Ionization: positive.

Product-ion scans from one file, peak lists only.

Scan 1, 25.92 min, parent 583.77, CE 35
434.38 2
435.01 1
455.26 2
470.14 2
493.48 1
502.24 1
509.19 2
510.36 2
511.05 7
519.67 7
520.58 2
565.18 2
566.15 5
574.83 100
575.44 21
576.07 1

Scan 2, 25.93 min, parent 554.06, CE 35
227.18 7
257.20 2
275.24 2
325.27 4
340.42 10
355.29 7
375.87 1
404.58 18
413.50 46
426.20 3
440.05 7
448.97 4
471.43 12
472.42 2
480.27 2
490.10 12
493.24 3
508.13 3
533.45 1
535.90 7
536.55 4
545.18 100

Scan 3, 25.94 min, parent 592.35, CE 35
321.34 5
341.23 3
355.14 7
390.37 4
394.16 3
408.26 17
410.22 5
428.34 6
435.37 3
442.14 3
443.04 4
451.76 3
464.02 7
465.05 5
472.54 5
518.99 7
527.00 3
528.10 5
532.30 4
574.46 32
582.86 100
583.64 100

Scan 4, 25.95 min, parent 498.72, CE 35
228.03 1
348.23 2
349.16 2
370.00 2
371.05 2
385.00 1
424.39 1
434.62 2
435.76 2
453.27 2
480.39 5
481.16 3
489.42 54
490.03 100

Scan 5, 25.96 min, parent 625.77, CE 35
327.28 3
328.30 3
332.10 5
333.16 6
334.13 5
344.19 7
345.24 10
346.18 12
351.10 4
352.20 5
405.20 5
432.17 5
433.22 6
497.20 7
513.97 4
557.24 7
561.84 3
580.99 5
607.39 47
608.43 100
609.47 10
616.66 18

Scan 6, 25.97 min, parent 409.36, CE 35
147.09 9
259.99 8
277.82 11
280.73 15
288.71 13
294.28 100
335.03 8
345.12 19
345.80 20
347.16 10
349.16 18
351.69 92
352.89 12
357.63 8
364.11 8
390.49 8
391.29 22
392.26 25
394.36 25
399.99 21
400.84 19
409.04 8

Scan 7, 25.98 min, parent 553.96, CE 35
227.11 6
257.13 2
275.24 2
325.30 5
340.47 10
355.23 9
404.60 17
413.53 48
426.21 3
435.54 2
440.01 8
448.94 3
471.42 13
472.54 2
480.22 2
489.79 10
490.48 3
493.33 2
508.16 4
536.16 11
545.07 100
546.04 1

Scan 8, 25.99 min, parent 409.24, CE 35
147.04 6
207.89 7
276.14 7
280.99 6
281.85 4
294.21 100
299.04 5
316.98 4
334.98 6
336.39 4
345.19 13
346.12 9
347.00 4
348.75 6
351.84 45
364.04 4
369.82 6
391.39 16
392.26 13
394.26 7
400.09 8
401.00 4

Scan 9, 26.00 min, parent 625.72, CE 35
263.06 5
264.02 4
265.19 4
332.14 4
333.13 5
334.27 4
344.25 10
345.24 10
346.24 9
352.23 4
405.18 4
433.30 10
474.79 4
497.01 8
556.50 3
562.32 3
563.32 4
607.47 56
608.52 100
609.45 7
616.14 13
617.07 12

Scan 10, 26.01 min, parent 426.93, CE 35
214.82 86
232.52 28
241.00 50
297.05 26
298.04 17
299.00 37
307.10 22
317.04 17
335.11 12
345.13 100
352.91 15
358.98 21
362.79 14
364.05 15
370.95 19
382.37 31
408.17 30
409.16 30
412.33 14
416.96 14
417.83 20
418.80 11

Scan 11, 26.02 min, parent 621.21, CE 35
436.34 6
471.00 13
489.73 4
493.06 25
494.01 4
511.02 4
543.24 4
546.80 10
547.71 4
548.65 4
552.33 8
552.94 5
557.16 11
560.83 4
576.59 5
577.53 5
578.96 6
602.20 10
603.23 42
604.34 7
611.82 41
612.52 100

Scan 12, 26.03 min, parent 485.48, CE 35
183.96 13
302.26 100
334.99 4
355.00 4
356.95 5
357.96 4
375.09 3
393.00 2
411.02 7
416.86 3
422.06 2
424.40 14
425.19 3
429.98 2
440.04 3
441.08 4
467.22 10
468.28 6
469.89 8
473.75 2
476.23 5
476.92 5

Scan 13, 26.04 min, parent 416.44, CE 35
174.99 100
204.81 11
214.83 8
254.13 29
306.97 8
329.41 7
337.37 9
341.91 8
345.05 17
346.12 7
353.57 8
356.21 9
358.00 10
359.01 7
360.00 8
360.87 9
363.44 11
398.17 32
399.41 29
407.12 9
410.11 7
416.07 14

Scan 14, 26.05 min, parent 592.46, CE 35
234.20 7
315.06 4
321.29 19
341.05 5
354.51 4
355.29 13
372.25 5
373.22 5
390.32 9
392.23 5
408.28 46
410.27 11
411.25 5
428.28 17
446.18 9
464.01 4
465.09 8
519.09 8
521.29 7
574.45 82
582.87 69
583.62 100

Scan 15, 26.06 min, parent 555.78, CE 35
227.06 4
340.65 5
341.39 4
404.47 4
405.49 9
414.17 30
414.88 6
426.80 5
427.84 5
440.33 3
440.97 3
450.03 6
471.48 3
472.34 4
473.53 4
481.21 4
490.66 8
491.57 6
537.24 18
538.17 6
546.13 100
547.06 10

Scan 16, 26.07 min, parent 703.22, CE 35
307.03 46
434.91 68
546.39 10
552.95 21
558.07 22
569.23 10
575.01 100
575.81 13
582.99 9
623.36 20
628.52 18
634.33 9
637.11 9
638.75 19
639.55 13
643.40 21
646.20 9
684.57 19
685.28 36
686.12 17
693.64 26
694.95 13

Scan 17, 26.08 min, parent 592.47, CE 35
234.10 10
272.21 6
321.27 17
341.10 8
354.45 5
355.26 16
373.30 8
383.11 5
390.26 9
392.13 5
393.14 5
408.30 46
410.26 12
428.23 18
446.22 10
464.19 5
519.05 5
520.54 5
521.32 7
574.40 84
583.19 100
584.03 26

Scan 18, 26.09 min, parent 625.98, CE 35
264.06 6
327.29 4
332.19 5
334.21 4
344.33 6
345.36 11
346.22 11
351.12 4
405.18 4
432.35 5
433.30 12
497.26 4
498.08 5
553.36 4
555.23 5
557.28 5
571.04 4
607.51 52
608.41 100
609.53 14
616.62 10
617.55 10

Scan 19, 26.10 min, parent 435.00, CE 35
307.04 100
308.89 1
326.66 1
360.92 2
378.75 2
391.11 1
417.15 1
425.56 1

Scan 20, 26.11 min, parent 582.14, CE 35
441.97 1
453.34 1
454.34 2
471.49 1
499.34 1
500.05 2
508.33 9
509.05 6
517.40 8
518.08 4
563.48 8
564.12 16
565.15 1
572.75 100
573.59 15

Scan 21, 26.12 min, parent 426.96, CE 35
214.94 96
232.69 29
240.69 13
296.99 17
298.15 11
299.07 29
307.08 31
316.97 10
334.91 9
345.00 100
352.92 11
359.03 20
362.57 16
363.28 8
367.12 17
370.87 17
371.74 10
382.30 26
408.32 40
409.44 43
417.80 15
426.92 14

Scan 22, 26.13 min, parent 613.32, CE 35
344.97 4
418.68 5
436.94 20
463.17 15
485.31 100
503.06 5
504.09 8
505.04 7
535.63 5
538.68 12
540.72 8
544.97 12
549.04 13
550.22 5
556.75 7
568.56 4
569.98 5
595.23 32
596.03 49
597.05 6
604.24 87
605.05 31

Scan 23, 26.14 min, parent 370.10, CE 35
220.91 6
240.80 8
242.73 71
258.79 6
260.05 7
260.73 19
296.02 6
297.03 6
297.79 5
306.98 100
313.85 8
314.99 15
324.92 15
325.94 6
327.12 7
351.78 56
352.83 14
355.08 6
360.67 9
361.70 5
363.37 12
369.89 17

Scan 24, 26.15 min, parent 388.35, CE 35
237.82 31
243.91 31
258.06 93
258.94 40
259.97 60
260.94 74
273.98 33
276.00 40
277.71 86
314.18 48
314.93 91
324.84 83
329.08 83
332.14 40
332.95 47
343.03 69
344.00 37
360.79 53
370.10 100
371.10 92
379.10 76
379.82 55

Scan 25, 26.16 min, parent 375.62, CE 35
223.83 31
226.06 7
239.92 11
241.93 13
243.88 8
249.05 14
269.95 16
282.98 12
301.01 8
301.95 5
307.01 100
308.15 10
310.96 81
328.96 19
329.98 18
331.07 16
335.34 6
346.78 13
347.73 7
357.16 9
363.67 9
366.86 10

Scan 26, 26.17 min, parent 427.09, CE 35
214.97 100
232.55 30
296.90 15
298.91 41
306.99 24
314.36 9
316.41 13
318.12 13
345.13 83
359.04 14
362.72 11
363.61 10
370.67 9
371.71 9
382.32 16
408.29 20
409.10 39
410.22 12
417.44 22
418.88 13
420.48 8
426.80 17

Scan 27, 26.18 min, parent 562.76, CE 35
413.20 2
435.10 1
449.20 1
471.43 1
480.52 2
489.44 2
490.08 2
498.44 3
544.84 17
545.48 5
553.77 100
554.55 12

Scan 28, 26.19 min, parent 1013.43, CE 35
751.26 7
791.42 8
862.79 9
884.88 12
885.68 8
888.57 6
924.48 9
928.93 8
937.62 9
938.57 10
939.43 7
941.82 9
946.99 11
947.71 6
949.29 8
950.31 14
953.32 7
968.58 9
994.76 100
995.57 47
996.48 9
998.09 16

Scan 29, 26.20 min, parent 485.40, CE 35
184.11 13
302.16 100
334.95 3
356.90 4
357.97 3
374.92 3
398.37 2
410.94 8
416.30 3
417.05 2
420.64 3
421.56 5
424.25 16
425.11 5
440.11 4
441.25 3
457.05 2
467.16 8
468.07 7
469.64 4
470.42 4
476.02 5

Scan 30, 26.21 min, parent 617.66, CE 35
307.25 4
371.74 4
440.16 12
467.06 4
471.81 8
480.95 10
489.11 11
490.07 5
502.70 4
509.25 6
526.57 14
540.42 42
542.66 7
549.28 100
549.95 10
553.39 5
554.38 4
556.90 4
599.25 13
600.15 16
608.37 27
608.99 24

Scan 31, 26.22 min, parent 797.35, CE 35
584.85 10
609.70 11
631.32 10
647.04 32
663.17 10
665.43 16
668.93 100
669.68 56
682.39 17
686.66 10
707.58 20
711.93 11
722.82 41
729.20 12
732.99 37
734.12 15
737.24 25
778.44 26
779.18 63
780.29 37
787.98 43
789.05 18

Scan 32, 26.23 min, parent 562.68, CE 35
413.55 2
435.15 2
449.03 2
471.41 1
480.62 2
489.39 2
490.16 3
498.46 3
544.51 8
545.28 14
553.73 100
554.53 7

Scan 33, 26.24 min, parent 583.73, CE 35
434.55 2
470.00 3
508.96 2
510.24 1
510.98 3
519.73 4
565.39 1
566.18 2
574.12 3
574.92 100

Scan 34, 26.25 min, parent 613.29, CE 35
344.89 9
437.04 25
463.09 19
478.05 7
484.72 17
485.40 82
502.71 6
504.11 11
505.09 7
538.15 8
539.00 9
540.30 10
541.19 6
545.08 10
549.25 12
556.13 7
595.21 44
596.12 57
597.16 7
603.92 43
604.79 100
612.99 6

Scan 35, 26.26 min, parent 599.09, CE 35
275.13 22
293.12 6
352.64 5
387.02 5
394.21 8
412.27 5
421.46 26
430.40 8
471.22 7
476.81 10
486.17 11
492.15 5
507.31 7
521.66 37
524.87 6
530.53 100
533.62 5
535.53 5
581.27 22
582.13 17
589.89 72
590.63 42

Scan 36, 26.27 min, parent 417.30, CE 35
156.99 3
157.97 5
175.08 100
204.71 7
214.93 5
254.21 21
267.08 4
306.76 4
342.87 5
344.97 4
346.54 5
353.20 4
354.13 4
356.42 4
358.21 4
362.19 4
363.39 10
398.29 10
399.37 29
407.81 5
408.74 4
417.12 6

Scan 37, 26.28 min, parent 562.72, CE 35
413.59 2
435.08 2
449.14 1
471.47 1
480.59 2
489.37 2
490.16 2
498.51 4
544.80 17
545.56 4
553.16 11
553.91 100

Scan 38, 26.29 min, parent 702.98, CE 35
307.08 54
434.84 67
553.19 17
557.98 16
572.32 9
574.51 16
575.14 100
592.97 9
627.32 8
628.56 12
630.29 10
632.05 9
634.81 8
638.80 12
639.72 12
658.88 10
684.51 30
685.20 34
685.88 10
686.74 9
693.30 22
694.20 16

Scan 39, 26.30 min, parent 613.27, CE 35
345.19 6
436.40 5
437.16 18
462.97 17
478.11 5
485.38 77
502.67 5
504.00 7
505.00 5
522.30 5
539.05 8
540.54 8
544.81 13
549.07 8
550.03 6
556.82 4
594.32 4
595.12 20
595.92 54
597.11 5
604.21 100
605.03 20

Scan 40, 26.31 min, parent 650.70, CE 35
346.35 6
363.31 40
364.36 9
492.40 4
521.96 6
523.08 6
570.48 6
571.37 6
572.60 4
580.49 7
586.72 5
588.49 10
589.46 5
590.43 8
605.47 78
606.50 70
607.38 30
632.53 53
633.53 100
634.43 88
640.82 5
641.89 15

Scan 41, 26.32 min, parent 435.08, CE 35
306.97 100
308.93 1
326.67 1
361.00 2
378.84 3
417.20 2
426.23 2
434.80 1

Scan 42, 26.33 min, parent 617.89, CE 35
371.68 3
440.29 9
457.64 2
471.74 7
472.48 2
481.01 16
489.13 3
490.00 4
495.61 3
508.57 2
526.57 9
531.64 3
540.55 38
544.08 3
549.57 100
551.07 2
553.91 3
558.18 2
599.66 10
600.56 7
608.84 18
609.49 8

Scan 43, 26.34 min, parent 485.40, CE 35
184.12 8
302.09 100
335.02 4
356.97 3
358.05 4
370.80 2
398.25 2
410.37 3
411.07 5
417.13 2
420.82 2
421.92 3
424.33 14
425.17 4
426.27 3
440.08 3
441.07 3
442.50 2
467.44 11
468.19 5
469.77 8
470.67 2

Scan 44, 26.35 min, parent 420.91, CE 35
293.11 25
306.95 63
329.03 26
330.09 36
345.11 34
346.03 27
352.48 33
356.41 25
361.29 43
362.06 34
363.02 27
365.08 41
366.20 33
367.16 34
376.11 30
377.08 48
378.38 55
394.73 30
402.15 66
403.22 66
411.42 100
412.34 58

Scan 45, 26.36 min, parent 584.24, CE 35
435.01 1
456.08 1
470.16 3
510.17 1
511.14 4
520.07 5
565.86 2
566.53 1
574.66 30
575.31 100

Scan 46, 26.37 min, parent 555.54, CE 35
227.17 3
340.62 4
341.31 3
355.28 3
356.21 3
404.79 7
405.54 8
414.11 32
415.01 3
427.12 9
441.10 3
449.73 6
471.30 4
472.49 4
473.39 2
480.82 4
490.82 13
494.98 2
536.91 5
537.53 5
546.02 100
547.01 3

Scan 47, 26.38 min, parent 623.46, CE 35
175.02 3
235.15 7
257.15 4
263.06 10
274.19 5
307.13 4
321.17 5
326.26 8
332.23 12
343.25 4
344.32 28
350.24 8
361.20 4
403.28 9
420.34 3
431.18 16
435.10 4
495.15 6
553.44 3
605.45 50
606.44 100
613.75 3

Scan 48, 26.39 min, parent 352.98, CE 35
171.93 16
201.81 20
215.96 12
224.79 100
225.72 18
226.86 42
228.88 11
230.94 16
234.89 10
242.82 36
244.09 11
244.83 37
262.92 11
288.89 59
293.00 12
296.83 85
314.34 15
324.83 15
335.04 22
335.94 11
343.81 11
353.05 11

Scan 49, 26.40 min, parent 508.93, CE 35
214.82 7
296.98 4
307.05 6
314.57 3
344.92 28
358.91 8
376.34 4
380.26 4
381.02 26
398.52 8
434.43 16
435.03 100
435.98 6
440.99 4
444.24 4
444.96 20
453.05 3
490.44 8
491.19 13
492.08 3
499.82 58
500.51 41

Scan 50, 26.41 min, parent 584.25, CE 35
299.33 1
372.94 1
434.15 1
435.00 3
454.99 1
456.02 1
469.90 2
470.70 2
510.30 2
511.22 4
513.44 1
520.07 6
565.81 4
566.64 2
574.93 100
575.56 79

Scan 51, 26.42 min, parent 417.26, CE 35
158.07 5
175.00 100
202.09 8
204.78 7
214.74 7
216.12 13
237.17 4
242.10 8
249.86 6
254.14 23
296.79 5
342.93 6
344.86 7
346.22 5
348.90 4
352.96 5
353.98 4
363.34 19
398.34 14
399.26 32
400.37 4
408.71 4

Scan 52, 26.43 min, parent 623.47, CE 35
175.06 3
235.08 6
257.20 4
262.97 9
274.19 5
307.02 4
326.17 8
332.15 13
343.54 5
344.25 24
350.23 8
361.43 4
403.18 8
420.33 4
431.15 13
434.93 5
495.09 7
558.53 3
563.33 4
605.45 47
606.49 100
614.19 4

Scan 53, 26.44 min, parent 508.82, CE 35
214.85 8
296.62 5
307.08 6
345.15 32
359.03 8
376.44 3
380.03 3
381.09 31
395.05 4
398.17 6
398.86 8
434.26 9
434.96 84
435.89 3
440.99 4
444.23 4
444.97 17
490.25 7
490.89 5
491.55 12
499.95 100
500.99 4

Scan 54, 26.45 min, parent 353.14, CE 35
171.80 9
201.92 11
216.11 14
224.77 69
226.00 16
226.83 37
228.90 8
229.98 8
242.77 24
244.05 14
244.86 19
263.11 8
279.03 9
284.93 9
289.08 50
293.00 9
296.86 100
314.82 18
324.90 8
335.01 32
335.99 10
343.03 18

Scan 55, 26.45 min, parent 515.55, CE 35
157.90 7
175.01 33
214.18 5
224.93 6
242.10 27
257.12 43
271.17 16
274.13 13
278.23 5
306.13 5
341.15 15
364.90 7
367.22 5
368.34 5
382.40 7
385.18 8
387.04 6
441.06 5
497.54 28
498.43 100
499.38 8
506.63 5

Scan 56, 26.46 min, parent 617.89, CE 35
412.07 2
440.50 13
471.68 6
480.79 12
481.50 7
489.22 4
490.13 5
495.85 2
509.25 5
526.42 5
527.04 7
540.61 53
544.13 4
549.36 100
549.98 48
553.71 3
578.01 2
599.36 3
600.26 14
601.23 4
608.73 22
609.51 14

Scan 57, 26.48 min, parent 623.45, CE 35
235.12 7
257.16 4
263.14 9
274.22 4
306.98 4
321.32 3
326.20 6
332.16 13
343.48 4
344.28 27
350.14 7
361.30 5
403.36 8
420.35 3
431.15 14
434.94 5
495.04 8
558.49 4
563.30 3
605.43 49
606.46 100
613.78 3

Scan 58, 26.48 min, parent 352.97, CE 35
201.96 16
215.90 16
224.78 100
225.75 24
226.96 26
229.06 9
230.07 11
230.93 10
236.98 9
242.89 35
243.89 11
244.80 19
263.00 9
278.97 17
285.11 10
289.03 67
293.07 13
296.84 63
314.79 10
334.27 10
335.10 27
352.70 14

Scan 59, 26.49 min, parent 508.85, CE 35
214.88 7
232.59 3
296.93 5
307.12 6
345.08 23
359.03 7
368.35 3
380.14 4
381.04 26
395.15 4
398.72 8
434.40 9
435.04 77
435.85 4
444.71 20
445.33 6
449.11 3
490.50 9
491.31 9
492.19 4
500.04 100
500.99 3

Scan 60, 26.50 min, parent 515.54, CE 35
158.00 6
175.02 35
214.17 5
225.10 8
242.04 28
257.15 47
271.25 19
274.15 16
306.31 6
341.07 20
364.95 5
367.21 4
368.37 10
382.33 7
385.30 7
386.95 6
402.21 4
441.00 5
473.45 4
497.42 27
498.40 100
499.47 9

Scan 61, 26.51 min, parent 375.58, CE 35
223.91 29
226.02 10
239.92 14
241.78 14
243.87 10
249.15 16
269.91 19
283.00 14
301.30 8
307.06 100
308.06 10
310.96 95
312.00 8
328.75 19
330.02 15
330.95 13
346.65 17
356.94 8
358.08 7
360.43 7
363.58 13
366.46 9

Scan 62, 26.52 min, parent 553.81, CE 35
227.12 8
257.19 3
275.20 3
325.25 6
340.38 13
355.28 9
404.32 17
404.99 3
413.50 58
426.16 4
439.82 10
440.55 3
448.90 5
471.43 15
480.13 3
490.02 20
493.30 4
508.21 6
535.51 3
536.18 10
544.90 100
545.53 29

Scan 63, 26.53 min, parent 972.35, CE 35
489.34 5
636.43 6
705.51 49
758.11 9
775.37 5
792.44 10
798.04 6
801.62 49
820.49 6
841.74 5
843.49 5
844.54 5
850.95 20
885.54 6
892.47 6
897.59 12
903.51 8
907.63 58
908.65 11
953.98 100
954.65 23
963.19 16
